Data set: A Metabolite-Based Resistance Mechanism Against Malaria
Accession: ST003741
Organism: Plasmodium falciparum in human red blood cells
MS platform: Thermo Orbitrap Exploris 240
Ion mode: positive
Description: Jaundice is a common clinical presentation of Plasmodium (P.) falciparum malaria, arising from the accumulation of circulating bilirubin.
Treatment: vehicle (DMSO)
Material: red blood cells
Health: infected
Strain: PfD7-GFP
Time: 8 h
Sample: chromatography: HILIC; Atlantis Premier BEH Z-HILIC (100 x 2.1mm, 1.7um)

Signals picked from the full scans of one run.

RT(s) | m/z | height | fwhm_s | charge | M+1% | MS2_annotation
3 | 74.0963 | 1.4e7 | 3 | - | - |
14 | 74.0963 | 1.3e6 | 7 | - | - |
30 | 74.0962 | 1.7e6 | 19 | - | - |
32 | 74.0962 | 1.7e6 | 6 | - | - |
35 | 60.0442 | 7.4e5 | 7 | - | - |
42 | 708.5100 | 7.1e5 | 5 | 1 | 47 |
45 | 350.3258 | 1.6e6 | 5 | 1 | 18 | C19H44NO4+
46 | 486.2646 | 1.5e6 | 6 | 1 | 26 |
46 | 60.0442 | 9.3e5 | 17 | - | - |
47 | 460.2685 | 3.8e7 | 6 | 1 | 29 |
47 | 432.2372 | 3.4e7 | 6 | 1 | 27 |
47 | 415.2107 | 2.9e7 | 6 | 1 | 27 |
47 | 453.1665 | 2.6e6 | 6 | 1 | 32 |
47 | 473.2636 | 2.4e6 | 6 | 1 | 24 |
47 | 459.2480 | 1.8e6 | 6 | 1 | 41 |
47 | 437.1925 | 1.4e6 | 6 | 1 | 29 |
47 | 281.1378 | 8.8e5 | 6 | 1 | 14 | C15H21O5+
47 | 294.2269 | 7.8e5 | 5 | - | - |
47 | 458.2334 | 6.9e5 | 6 | 1 | 27 |
47 | 488.2996 | 6.5e5 | 6 | 1 | 32 |
48 | 278.2473 | 9.3e5 | 6 | 1 | 19 | C18H32NO+
48 | 442.3366 | 7.0e5 | 5 | 1 | 21 |
49 | 74.0962 | 1.6e6 | 10 | - | - |
49 | 328.2299 | 1.6e6 | 5 | 1 | 18 | C18H34NO2S+
49 | 347.1595 | 1.3e6 | 6 | 1 | 20 | C18H23N2O5+
49 | 279.0928 | 8.1e5 | 5 | 1 | 18 |
49 | 272.2216 | 7.6e5 | 5 | 1 | 15 |
49 | 384.2949 | 6.8e5 | 5 | 1 | 16 |
49 | 381.3104 | 6.5e5 | 6 | 1 | 22 |
50 | 166.0859 | 2.7e6 | 4 | 1 | 9 | C9H12NO2+
50 | 353.2792 | 1.7e6 | 5 | 1 | 23 |
50 | 367.2947 | 1.5e6 | 6 | 1 | 20 |
50 | 296.2578 | 1.1e6 | 6 | 1 | 18 | C18H34NO2+
50 | 448.2321 | 6.9e5 | 6 | 1 | 27 |
50 | 294.2421 | 6.5e5 | 6 | 1 | 20 |
50 | 80.0493 | 6.3e5 | 11 | - | - |
51 | 244.1902 | 2.6e6 | 5 | 1 | 12 | C13H26NO3+
51 | 212.0913 | 2.0e6 | 4 | 1 | 13 |
51 | 226.1797 | 1.9e6 | 5 | 1 | 14 |
51 | 309.2266 | 1.1e6 | 5 | 1 | 15 | C15H33O6+
51 | 339.2635 | 1.1e6 | 5 | 1 | 21 |
51 | 381.2741 | 6.5e5 | 6 | 1 | 21 |
51 | 276.2316 | 6.3e5 | 5 | 1 | 18 | C18H30NO+
52 | 251.1848 | 3.9e6 | 5 | 1 | 10 |
52 | 196.0964 | 6.7e5 | 5 | - | - | C10H14NO3+
52 | 367.2584 | 6.5e5 | 5 | 1 | 27 |
53 | 230.1746 | 6.9e6 | 4 | 1 | 13 | C12H24NO3+
53 | 212.1641 | 6.9e6 | 4 | 1 | 13 | C12H22NO2+
53 | 325.2479 | 3.0e6 | 5 | 1 | 23 |
53 | 256.1175 | 1.8e6 | 4 | 1 | 10 | C12H18NO5+
53 | 198.1484 | 7.8e6 | 4 | 1 | 12 | C11H20NO2+
53 | 216.1589 | 4.8e6 | 4 | 1 | 13 |
53 | 315.1333 | 4.0e6 | 5 | 1 | 18 | C17H19N2O4+
53 | 426.3570 | 1.9e6 | 5 | 1 | 26 | C25H48NO4+
53 | 428.3725 | 1.2e6 | 5 | 1 | 28 |
53 | 311.2323 | 8.6e5 | 5 | 1 | 16 |
54 | 400.3413 | 2.1e6 | 5 | 1 | 27 | C23H46NO4+
54 | 333.1438 | 1.5e6 | 5 | 1 | 16 | C17H21N2O5+
54 | 339.2271 | 1.1e6 | 4 | - | - | C18H31N2O4+
54 | 301.1177 | 8.7e5 | 5 | - | - | C16H17N2O4+
54 | 314.2167 | 8.6e5 | 4 | - | - |
55 | 184.1328 | 2.3e6 | 3 | - | - |
55 | 615.1784 | 1.5e6 | 5 | 1 | 34 |
55 | 202.1434 | 1.3e6 | 3 | - | - | C10H20NO3+
56 | 416.2271 | 3.3e6 | 3 | - | - | C20H34NO8+
56 | 376.2951 | 1.9e6 | 4 | 1 | 22 | C22H38N3O2+
56 | 476.3056 | 1.5e6 | 3 | 1 | 21 |
56 | 520.3314 | 1.2e6 | 4 | - | - |
56 | 172.2056 | 9.0e5 | 3 | - | - |
56 | 390.3108 | 9.0e5 | 5 | - | - | C23H40N3O2+
56 | 504.2793 | 8.0e5 | 4 | - | - |
56 | 358.2581 | 7.0e5 | 3 | - | - |
56 | 198.0757 | 6.9e5 | 3 | - | - |
56 | 573.4727 | 6.6e5 | 5 | 1 | 40 |
56 | 564.3579 | 6.5e5 | 4 | 1 | 31 |
56 | 229.1906 | 6.4e5 | 3 | - | - |
57 | 316.2112 | 4.1e7 | 6 | - | - | C16H30NO5+
57 | 346.2217 | 2.4e7 | 5 | 1 | 18 | C17H32NO6+
57 | 239.1485 | 2.2e7 | 4 | 1 | 10 |
57 | 300.2012 | 2.0e7 | 4 | - | - |
57 | 195.1223 | 1.1e7 | 4 | 1 | 8 |
57 | 256.1750 | 8.5e6 | 4 | 1 | 11 |
57 | 344.2272 | 7.5e6 | 4 | 1 | 16 | C14H30O8 [M+NH4]+
57 | 460.2533 | 7.4e6 | 3 | 1 | 25 | C22H38NO9+
57 | 283.1746 | 6.8e6 | 4 | - | - |
57 | 360.2374 | 6.2e6 | 6 | - | - | C18H34NO6+
57 | 446.2376 | 4.7e6 | 3 | - | - | C21H36NO9+
57 | 388.2534 | 3.6e6 | 4 | - | - |
57 | 228.2318 | 3.1e6 | 3 | - | - | C14H30NO+
57 | 170.1172 | 3.0e6 | 3 | - | - |
57 | 503.3946 | 2.7e6 | 3 | 1 | 26 |
57 | 517.4101 | 2.6e6 | 3 | 1 | 34 |
57 | 390.2479 | 2.4e6 | 3 | 1 | 21 | C19H36NO7+
57 | 299.1484 | 1.9e6 | 6 | - | - |
57 | 531.4257 | 1.9e6 | 3 | 1 | 32 |
57 | 496.3388 | 1.9e6 | 3 | - | - | LPC 16:0, C24H50NO7P [M+H]+
57 | 188.1278 | 1.8e6 | 3 | - | - |
57 | 432.2795 | 1.8e6 | 3 | - | - |
57 | 272.1852 | 1.8e6 | 4 | - | - | C14H26NO4+
57 | 599.3891 | 1.6e6 | 3 | 1 | 29 |
